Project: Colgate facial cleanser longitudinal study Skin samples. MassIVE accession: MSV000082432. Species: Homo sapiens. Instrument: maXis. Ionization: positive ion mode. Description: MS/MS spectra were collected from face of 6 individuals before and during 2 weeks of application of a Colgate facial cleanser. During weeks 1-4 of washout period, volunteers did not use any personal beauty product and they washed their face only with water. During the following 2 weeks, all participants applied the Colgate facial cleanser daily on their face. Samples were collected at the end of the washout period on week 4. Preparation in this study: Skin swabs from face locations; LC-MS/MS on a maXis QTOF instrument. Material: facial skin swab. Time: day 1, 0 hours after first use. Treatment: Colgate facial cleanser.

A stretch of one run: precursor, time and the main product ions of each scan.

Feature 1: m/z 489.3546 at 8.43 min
abundant (above 33% of base peak): [233.113 489.350]
less abundant (8-33%): [234.119 235.126 487.337 487.395]
low abundance (below 8%): [150.140 189.087 195.134 209.082 209.110 251.108 275.313 278.190 281.162 288.126 317.254 329.315 338.959 375.209 375.316 411.369 431.237 431.379 447.322 470.373 473.354 486.267]

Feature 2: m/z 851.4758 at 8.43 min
abundant (above 33% of base peak): [808.007 851.480]
less abundant (8-33%): [183.124 229.929 237.115 563.946 676.003 809.006 849.607]
low abundance (below 8%): [201.159 209.108 213.114 223.127 243.157 257.189 271.132 323.221 381.253 407.162 480.238 501.314 543.963 696.980 731.498 743.625 750.541 849.461 849.511]

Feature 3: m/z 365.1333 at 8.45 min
abundant (above 33% of base peak): [365.136]
less abundant (8-33%): [97.099]
low abundance (below 8%): [95.046 113.060 147.119 149.131 177.090 179.100 209.072 209.117 237.097 243.096 249.118 253.100 255.224 266.149 307.152 307.323 363.130 363.179 363.226 363.264]

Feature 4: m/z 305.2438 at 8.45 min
abundant (above 33% of base peak): [151.051 163.144 191.143 219.141 242.120 303.081]
less abundant (8-33%): [167.139]

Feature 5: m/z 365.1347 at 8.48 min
abundant (above 33% of base peak): [365.130]
low abundance (below 8%): [97.098 217.895 243.094 274.109 307.154 319.157 323.179 363.127 363.199]

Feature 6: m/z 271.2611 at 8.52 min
abundant (above 33% of base peak): [243.230 244.236]
less abundant (8-33%): [89.058 111.081 141.085 237.187 261.249 269.134]
low abundance (below 8%): [184.948 232.100 240.230 244.287]

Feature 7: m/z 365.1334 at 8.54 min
abundant (above 33% of base peak): [365.137]
less abundant (8-33%): [121.062 149.028 347.264 363.169 363.221 363.285]
low abundance (below 8%): [95.088 288.112 344.140 346.263 347.187 361.788 363.318]

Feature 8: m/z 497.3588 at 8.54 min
abundant (above 33% of base peak): [497.362]
less abundant (8-33%): [95.088 97.062 109.100 133.109 153.087 165.048 195.141 327.137 399.291 415.295 452.372 480.466 495.307]
low abundance (below 8%): [181.080 191.064 214.143 219.205 239.136 264.274 282.277 291.193 315.243 355.263 388.236 412.379 450.404 458.365]

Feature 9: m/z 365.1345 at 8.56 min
abundant (above 33% of base peak): [365.130]
less abundant (8-33%): [363.220]
low abundance (below 8%): [170.110 196.064 198.917 305.186 305.214 321.123 321.298 327.004 345.166 363.178]

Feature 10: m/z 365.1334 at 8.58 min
abundant (above 33% of base peak): [365.132]
less abundant (8-33%): [363.252]
low abundance (below 8%): [115.076 121.102 125.128 167.100 183.118 183.179 197.079 207.046 209.078 235.123 245.150 246.138 247.089 259.239 291.157 299.139 305.137 305.227 330.174 337.203 345.168 345.238 347.321 349.224 363.175 363.208]

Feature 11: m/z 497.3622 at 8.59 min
abundant (above 33% of base peak): [495.310 497.363]
less abundant (8-33%): [81.069 101.057 113.058 122.099 125.059 155.101 164.119 172.120 175.112 177.085 183.114 233.168 292.210 297.243 315.241 355.268 367.161 453.132]
low abundance (below 8%): [123.037 178.090 194.119 209.113 256.143 319.254 379.355 449.394]

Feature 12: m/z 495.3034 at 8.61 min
abundant (above 33% of base peak): [495.308]
less abundant (8-33%): [113.057 183.099 193.116 217.146 223.100 336.803 479.493 493.220 493.377]
low abundance (below 8%): [111.073 115.036 164.147 172.096 175.138 181.115 191.137 195.105 219.168 252.273 278.020 307.260 327.202 337.056 401.243 445.399 492.368 493.329]
